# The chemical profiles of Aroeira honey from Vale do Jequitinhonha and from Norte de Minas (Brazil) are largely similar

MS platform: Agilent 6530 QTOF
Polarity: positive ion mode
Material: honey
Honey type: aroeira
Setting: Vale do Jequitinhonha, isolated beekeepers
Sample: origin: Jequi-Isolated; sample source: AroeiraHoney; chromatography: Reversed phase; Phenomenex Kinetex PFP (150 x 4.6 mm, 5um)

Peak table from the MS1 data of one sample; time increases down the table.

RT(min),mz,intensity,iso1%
11.39,243.122,1.0e3,-
11.39,202.125,1.0e3,-
11.39,137.096,1.0e3,-
11.39,427.101,9.9e2,-
11.39,107.049,9.1e2,-
11.39,240.994,9.1e2,-
11.39,384.197,8.6e2,-
11.39,243.062,8.5e2,-
11.39,320.119,8.4e2,-
11.40,231.068,3.0e3,-
11.40,193.121,2.3e3,-
11.40,225.018,2.1e3,-
11.40,220.025,1.8e3,-
11.40,193.017,1.8e3,-
11.40,375.152,1.7e3,-
11.40,303.147,1.6e3,-
11.40,483.172,1.5e3,-
11.40,239.088,1.4e3,-
11.40,245.075,1.3e3,-
11.40,287.146,1.3e3,-
11.40,163.007,1.2e3,-
11.40,305.153,1.0e3,-
11.40,165.056,8.8e2,-
11.40,289.125,8.6e2,-
11.40,193.048,8.4e2,-
11.40,393.200,8.2e2,-
11.41,108.057,2.8e3,-
11.41,220.029,1.6e3,-
11.41,159.084,1.6e3,-
11.41,262.975,1.5e3,-
11.41,393.297,1.5e3,-
11.41,136.076,1.4e3,-
11.41,324.976,1.3e3,-
11.41,247.086,1.1e3,-
11.41,151.113,1.0e3,-
11.41,227.016,9.7e2,-
11.41,194.123,9.3e2,-
11.41,351.161,8.8e2,-
11.41,299.159,8.6e2,-
11.41,130.065,2.9e3,-
